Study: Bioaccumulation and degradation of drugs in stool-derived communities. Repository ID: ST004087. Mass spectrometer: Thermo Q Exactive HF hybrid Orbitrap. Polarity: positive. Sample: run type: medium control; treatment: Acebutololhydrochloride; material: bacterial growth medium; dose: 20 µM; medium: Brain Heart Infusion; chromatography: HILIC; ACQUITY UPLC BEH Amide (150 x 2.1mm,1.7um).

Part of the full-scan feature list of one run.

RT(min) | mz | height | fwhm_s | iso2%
2.94 | 157.0743 | 3.5e6 | 2 | -
2.94 | 476.1990 | 3.3e6 | 2 | -
2.94 | 446.2608 | 3.0e6 | 3 | -
2.94 | 589.3100 | 1.5e6 | 2 | -
2.94 | 261.1194 | 1.2e6 | 2 | -
2.94 | 695.6730 | 1.2e6 | 3 | -
2.94 | 221.0769 | 1.0e6 | 2 | -
2.94 | 93.0451 | 9.7e5 | 1 | -
2.94 | 408.2343 | 9.7e5 | 5 | -
2.94 | 95.0607 | 9.1e5 | 2 | -
2.94 | 82.0533 | 6.2e5 | 2 | -
2.94 | 440.2377 | 4.7e5 | 2 | -
2.94 | 111.0556 | 4.1e5 | 4 | -
2.94 | 257.1973 | 2.0e6 | 3 | -
2.94 | 675.3310 | 1.5e6 | 2 | -
2.94 | 252.1345 | 1.4e6 | 2 | -
2.94 | 675.2838 | 1.4e6 | 2 | -
2.94 | 260.1719 | 1.3e6 | 2 | -
2.94 | 193.0819 | 1.1e6 | 2 | -
2.94 | 414.2464 | 1.0e6 | 2 | -
2.94 | 112.0870 | 7.8e5 | 2 | -
2.94 | 290.2075 | 7.7e5 | 3 | -
2.94 | 272.1896 | 6.0e5 | 2 | -
2.94 | 265.2388 | 5.8e5 | 4 | -
2.95 | 158.0924 | 3.3e6 | 2 | -
2.95 | 400.2302 | 1.4e6 | 3 | -
2.95 | 336.1403 | 1.4e6 | 3 | -
2.95 | 70.0657 | 1.3e6 | 2 | -
2.95 | 174.4716 | 1.2e6 | 2 | -
2.95 | 175.7701 | 1.2e6 | 2 | -
2.95 | 315.2027 | 1.2e6 | 3 | -
2.95 | 181.1566 | 8.6e5 | 2 | -
2.95 | 258.1870 | 6.1e5 | 4 | -
2.95 | 97.0400 | 5.2e5 | 6 | -
2.96 | 457.2772 | 2.7e6 | 2 | -
2.96 | 322.7082 | 1.6e6 | 2 | -
2.96 | 582.3022 | 1.6e6 | 2 | -
2.96 | 174.1350 | 1.4e6 | 2 | -
2.96 | 360.2243 | 1.4e6 | 5 | -
2.96 | 146.6142 | 1.2e6 | 2 | -
2.96 | 147.6139 | 1.2e6 | 2 | -
2.96 | 574.8063 | 8.9e5 | 2 | -
2.96 | 241.1295 | 8.8e5 | 2 | -
2.96 | 432.2442 | 8.3e5 | 6 | -
2.96 | 517.2737 | 7.9e5 | 3 | -
2.96 | 315.7130 | 7.5e5 | 4 | -
2.96 | 329.1932 | 6.5e5 | 4 | -
2.96 | 388.2305 | 6.1e5 | 5 | -
2.96 | 427.2300 | 5.3e5 | 3 | -
2.96 | 276.1923 | 4.8e5 | 6 | -
2.96 | 293.2183 | 3.1e6 | 2 | -
2.96 | 372.2243 | 3.0e6 | 2 | -
2.96 | 263.0874 | 2.5e6 | 2 | -
2.96 | 138.1366 | 2.3e6 | 2 | -
2.96 | 577.2472 | 2.1e6 | 2 | -
2.96 | 101.1076 | 1.4e6 | 2 | -
2.96 | 92.1314 | 9.5e5 | 2 | -
2.96 | 102.0916 | 7.8e5 | 3 | -
2.96 | 275.1792 | 6.4e5 | 3 | -
2.96 | 476.2714 | 6.0e5 | 5 | -
2.96 | 154.1568 | 5.9e5 | 2 | -
2.96 | 335.1559 | 4.3e5 | 3 | -
2.96 | 390.1620 | 4.1e5 | 2 | -
2.96 | 111.0919 | 3.7e5 | 3 | -
2.96 | 292.1137 | 3.5e5 | 3 | -
2.97 | 430.2413 | 3.6e6 | 2 | -
2.97 | 490.2147 | 2.9e6 | 2 | -
2.97 | 396.2369 | 2.5e6 | 2 | -
2.97 | 317.1932 | 2.1e6 | 3 | -
2.97 | 191.0663 | 1.3e6 | 2 | -
2.97 | 112.0758 | 1.2e6 | 2 | -
2.97 | 313.1871 | 1.1e6 | 3 | -
2.97 | 669.3519 | 1.1e6 | 2 | -
2.97 | 131.0835 | 9.1e5 | 2 | -
2.97 | 301.1870 | 8.9e5 | 2 | -
2.97 | 146.1288 | 6.8e5 | 2 | -
2.97 | 398.2398 | 6.7e5 | 2 | -
2.97 | 438.7361 | 6.6e5 | 3 | -
2.97 | 431.2609 | 6.3e5 | 4 | -
2.97 | 611.3036 | 5.8e5 | 3 | -
2.97 | 220.0929 | 5.5e5 | 2 | -
2.98 | 289.1870 | 3.1e6 | 2 | -
2.98 | 257.2336 | 2.9e6 | 3 | -
2.98 | 247.6579 | 2.8e6 | 4 | -
2.98 | 213.0983 | 2.7e6 | 4 | -
2.98 | 70.0656 | 1.5e6 | 3 | -
2.98 | 257.1790 | 7.5e5 | 3 | -
2.98 | 120.6073 | 6.8e5 | 2 | -
2.98 | 609.3000 | 5.2e5 | 2 | -
2.98 | 61.5384 | 5.2e5 | 2 | -
2.98 | 494.3085 | 2.3e6 | 3 | -
2.98 | 391.2008 | 1.9e6 | 2 | -
2.98 | 285.1195 | 1.6e6 | 3 | -
2.98 | 533.2749 | 1.3e6 | 2 | -
2.98 | 347.2040 | 1.2e6 | 3 | -
2.98 | 231.6227 | 1.2e6 | 2 | -
2.98 | 493.1779 | 8.8e5 | 2 | -
2.98 | 402.2341 | 7.8e5 | 4 | -
2.98 | 411.2173 | 7.8e5 | 4 | -
2.98 | 127.0867 | 6.9e5 | 3 | -
